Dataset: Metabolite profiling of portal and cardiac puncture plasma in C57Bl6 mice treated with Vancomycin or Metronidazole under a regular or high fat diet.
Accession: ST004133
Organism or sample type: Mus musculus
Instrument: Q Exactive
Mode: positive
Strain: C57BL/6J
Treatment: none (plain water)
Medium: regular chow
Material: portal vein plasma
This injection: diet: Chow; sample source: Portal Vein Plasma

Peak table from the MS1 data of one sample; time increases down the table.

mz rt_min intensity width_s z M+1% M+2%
167.012 11.07 8.3e5 4 - - -
118.086 11.08 2.2e5 22 - - -
242.640 11.09 1.9e6 7 - - -
484.274 11.10 1.8e5 6 1 22 3
243.142 11.11 4.5e5 7 - - -
79.021 11.14 2.6e6 2 - - -
184.072 11.16 2.8e6 12 1 5 -
167.012 11.16 8.8e5 4 - - -
171.148 11.16 5.4e5 11 - - -
298.185 11.16 1.8e5 10 1 16 -
129.101 11.22 3.6e5 2 - - -
171.148 11.23 5.1e5 2 - - -
167.012 11.24 8.1e5 3 - - -
79.021 11.25 2.9e6 2 - - -
75.099 11.25 4.2e5 7 - - -
171.148 11.26 5.1e5 3 - - -
129.101 11.26 8.5e5 3 1 7 -
167.012 11.31 8.8e5 4 - - -
129.101 11.31 6.9e5 3 - - -
130.086 11.31 1.9e5 2 - - -
167.012 11.33 8.1e5 1 - - -
214.646 11.33 3.6e5 5 - - -
125.986 11.35 8.7e5 37 - - -
130.086 11.35 3.4e5 5 - - -
167.012 11.35 9.1e5 8 - - -
118.064 11.37 1.9e5 179 - - -
171.148 11.40 5.4e5 8 - - -
79.021 11.43 2.6e6 2 - - -
171.148 11.45 5.3e5 6 - - -
167.012 11.48 8.2e5 12 - - -
118.086 11.48 1.7e5 24 - - -
357.247 11.52 1.1e6 5 1 19 2
179.629 11.52 4.9e5 6 - - -
179.127 11.54 2.7e6 6 - - -
75.100 11.55 3.5e5 2 - - -
79.021 11.59 2.7e6 3 - - -
171.148 11.59 5.4e5 5 - - -
79.021 11.62 2.8e6 7 - - -
146.164 11.62 1.9e6 122 - - -
171.148 11.62 5.4e5 5 - - -
75.100 11.67 3.5e5 1 - - -
79.021 11.70 2.7e6 1 - - -
132.101 11.70 1.9e5 70 - - -
171.148 11.71 5.1e5 2 - - -
125.986 11.77 8.0e5 13 - - -
167.012 11.77 7.4e5 3 - - -
369.247 11.77 1.8e5 7 - - -
185.127 11.77 5.1e5 6 2 17 -
167.012 11.81 7.4e5 2 - - -
171.148 11.85 5.3e5 11 - - -
167.012 11.88 8.0e5 2 - - -
75.099 11.91 3.8e5 1 - - -
79.021 11.92 2.7e6 3 - - -
167.012 11.93 7.3e5 2 - - -
135.101 11.93 2.4e5 22 - - -
139.122 11.93 1.8e5 248 - - -
125.986 11.93 7.8e5 5 - - -
79.021 11.95 2.6e6 2 - - -
167.012 11.97 7.2e5 3 - - -
79.021 11.98 2.7e6 5 - - -
79.021 12.06 2.6e6 3 - - -
163.132 12.09 7.1e5 104 - - -
125.986 12.10 7.7e5 19 - - -
167.012 12.11 7.2e5 3 - - -
79.021 12.12 2.7e6 3 - - -
102.127 12.13 1.1e6 2 - - -
167.012 12.15 7.1e5 2 - - -
171.148 12.15 5.2e5 19 - - -
75.099 12.15 4.0e5 4 - - -
100.075 12.15 1.7e5 23 1 8 -
79.021 12.15 2.7e6 3 - - -
79.021 12.18 2.6e6 4 - - -
102.127 12.19 1.1e6 10 - - -
167.012 12.19 7.2e5 2 - - -
167.012 12.21 7.1e5 1 - - -
171.148 12.33 5.3e5 15 - - -
79.021 12.33 2.5e6 2 - - -
135.101 12.33 2.3e5 9 - - -
79.021 12.36 2.6e6 2 - - -
79.021 12.39 2.6e6 2 - - -
143.154 12.40 3.3e5 80 - - -
102.127 12.41 1.1e6 24 - - -
132.101 12.41 1.8e5 82 - - -
79.021 12.43 2.7e6 6 - - -
100.075 12.43 1.9e5 27 - - -
167.012 12.46 7.5e5 17 - - -
79.021 12.50 2.6e6 2 - - -
79.021 12.53 2.6e6 3 - - -
79.021 12.55 2.6e6 4 - - -
171.148 12.55 5.1e5 7 - - -
79.021 12.56 2.4e6 1 - - -
79.021 12.60 2.7e6 3 - - -
125.986 12.60 7.6e5 22 - - -
75.100 12.60 3.6e5 2 - - -
126.054 12.61 1.9e5 209 - - -
79.021 12.63 2.7e6 3 - - -
135.101 12.63 2.4e5 20 - - -
171.148 12.65 5.3e5 4 - - -
102.127 12.70 9.7e5 2 - - -
126.054 12.72 1.8e5 21 - - -
163.132 12.74 7.1e5 15 - - -
171.148 12.74 5.0e5 4 - - -
167.012 12.74 6.8e5 2 - - -
125.986 12.76 7.0e5 9 - - -
171.148 12.79 4.9e5 2 - - -
167.012 12.79 7.5e5 16 - - -
163.132 12.79 6.7e5 2 - - -
100.075 12.79 1.9e5 4 - - -
79.021 12.83 2.7e6 10 - - -
171.148 12.83 5.2e5 2 - - -
128.070 12.86 1.7e5 103 1 7 -
279.684 12.87 2.8e5 8 - - -
79.021 12.89 2.4e6 1 - - -
79.021 12.93 2.3e6 2 - - -
79.021 12.95 2.5e6 3 - - -
171.148 12.95 4.8e5 1 - - -
171.148 12.97 4.7e5 2 - - -
171.148 13.00 5.0e5 3 - - -
125.986 13.02 6.9e5 8 - - -
100.075 13.02 1.9e5 15 1 7 -
79.021 13.06 2.4e6 1 - - -
163.132 13.07 7.0e5 21 - - -
100.111 13.08 1.7e5 21 - - -
79.021 13.10 2.5e6 1 - - -
167.012 13.10 6.6e5 6 - - -
171.148 13.14 5.1e5 7 - - -
171.148 13.17 4.7e5 1 - - -
125.986 13.18 7.0e5 32 - - -
167.012 13.19 6.5e5 2 - - -
163.132 13.20 6.7e5 5 - - -
79.021 13.21 2.6e6 6 - - -
171.148 13.22 5.1e5 4 - - -
151.625 13.33 2.7e5 6 - - -
79.021 13.33 2.4e6 1 - - -
171.148 13.33 4.8e5 6 - - -
100.075 13.35 1.9e5 13 - - -
171.148 13.35 5.2e5 2 - - -
167.012 13.36 6.7e5 9 - - -
135.101 13.36 2.6e5 69 1 9 -
100.075 13.38 1.9e5 18 - - -
167.012 13.39 6.8e5 16 - - -
171.148 13.39 4.8e5 2 - - -
79.021 13.41 2.4e6 5 - - -
171.148 13.45 4.8e5 4 - - -
79.021 13.46 2.1e6 3 - - -
75.100 13.49 3.2e5 2 - - -
126.054 13.53 1.9e5 129 - - -
171.148 13.54 5.0e5 4 - - -
171.148 13.59 5.1e5 9 - - -
79.021 13.59 2.1e6 2 - - -
125.986 13.60 6.8e5 4 - - -
79.021 13.67 2.0e6 2 - - -
167.012 13.69 6.1e5 3 - - -
167.012 13.74 6.7e5 2 - - -
171.148 13.74 5.0e5 2 - - -
79.021 13.77 2.2e6 4 - - -
79.021 13.78 2.1e6 1 - - -
143.153 13.79 3.2e5 17 - - -
79.021 13.79 2.3e6 2 - - -
167.012 13.79 6.8e5 6 - - -
171.148 13.79 4.9e5 3 - - -
79.021 13.82 1.9e6 1 - - -
129.101 13.82 2.5e5 3 - - -
129.101 13.84 3.2e5 5 1 8 -
171.148 13.84 4.9e5 2 - - -
135.101 13.90 2.5e5 6 - - -
79.021 13.92 2.1e6 2 - - -
167.012 13.93 6.5e5 2 - - -
79.021 13.98 2.1e6 3 - - -
132.101 14.00 1.8e5 52 - - -
79.021 14.01 2.1e6 3 - - -
125.986 14.02 7.2e5 33 - - -
135.101 14.02 2.5e5 23 1 8 -
167.012 14.07 7.0e5 12 - - -
171.148 14.12 4.9e5 8 - - -
167.012 14.15 6.6e5 6 - - -
79.021 14.27 2.0e6 2 - - -
125.986 14.27 6.7e5 10 - - -
171.148 14.28 5.1e5 9 - - -
229.086 14.28 3.2e5 8 2 20 -
167.012 14.30 6.7e5 11 - - -
79.021 14.31 2.0e6 2 - - -
100.075 14.37 1.8e5 56 - - -
79.021 14.37 2.0e6 5 - - -
163.132 14.37 7.3e5 71 - - -
171.148 14.38 4.9e5 6 - - -
79.021 14.40 1.9e6 2 - - -
135.101 14.42 2.4e5 15 - - -
79.021 14.48 1.9e6 6 - - -
167.012 14.55 7.1e5 6 - - -
79.021 14.56 2.0e6 3 - - -
171.148 14.57 4.7e5 4 - - -
167.012 14.59 7.0e5 2 - - -
171.148 14.59 4.7e5 1 - - -
79.021 14.62 1.8e6 2 - - -
100.075 14.64 1.7e5 8 - - -
167.012 14.65 6.7e5 9 - - -
171.148 14.67 4.9e5 5 - - -
79.021 14.70 2.0e6 2 - - -
75.100 14.74 3.1e5 2 - - -
171.148 14.77 4.7e5 12 - - -
167.012 14.77 6.7e5 15 - - -
100.111 14.77 1.8e5 168 - - -
79.021 14.78 1.7e6 1 - - -
79.021 14.84 1.9e6 11 - - -
135.101 14.89 2.4e5 50 - - -
125.986 14.90 6.9e5 74 - - -
79.021 14.90 1.8e6 3 - - -
171.148 14.90 5.0e5 8 - - -
102.127 14.94 1.0e6 68 - - -
79.021 14.96 1.8e6 3 - - -
118.064 14.99 1.9e5 130 - - -
79.021 15.00 1.8e6 3 - - -
100.075 15.01 2.0e5 74 - - -
171.148 15.03 4.8e5 4 - - -
79.021 15.05 1.8e6 2 - - -
167.012 15.05 6.8e5 15 - - -
79.021 15.11 1.8e6 5 - - -
171.148 15.13 4.7e5 3 - - -
79.021 15.16 1.7e6 2 - - -
206.151 15.21 6.3e5 12 1 4 -
79.021 15.22 1.8e6 7 - - -
75.100 15.26 3.2e5 2 - - -
143.154 15.28 3.4e5 123 - - -
79.021 15.31 1.7e6 4 - - -
167.012 15.32 6.0e5 2 - - -
171.148 15.33 5.1e5 15 - - -
79.021 15.39 1.7e6 3 - - -
167.012 15.39 6.9e5 3 - - -
163.132 15.42 6.7e5 4 - - -
79.021 15.42 1.7e6 1 - - -
75.100 15.43 3.0e5 2 - - -
171.148 15.44 4.9e5 21 - - -
79.021 15.49 1.8e6 5 - - -
182.984 15.49 1.5e6 227 - - -
167.012 15.49 6.9e5 7 - - -
118.064 15.50 1.8e5 30 - - -
79.021 15.57 1.6e6 2 - - -
167.012 15.58 6.3e5 4 - - -
75.099 15.58 3.4e5 3 - - -
231.115 15.60 1.3e6 411 - - -
79.021 15.61 1.6e6 3 - - -
79.021 15.64 1.6e6 3 - - -
167.012 15.64 6.2e5 4 - - -
167.012 15.66 6.4e5 1 - - -
125.986 15.71 6.7e5 25 - - -
79.021 15.79 1.7e6 13 - - -
167.012 15.80 6.4e5 5 - - -
171.148 15.81 4.6e5 6 - - -
167.012 15.87 6.5e5 4 - - -
159.968 15.89 3.1e5 217 - - -
171.148 15.90 4.7e5 4 - - -
79.021 15.93 1.7e6 6 - - -
167.012 15.93 6.9e5 4 - - -
141.958 15.93 6.6e5 223 - - -
196.153 15.93 2.3e5 412 - - -
102.127 15.96 9.1e5 3 - - -
167.012 15.98 6.5e5 2 - - -
79.021 16.00 1.6e6 2 - - -
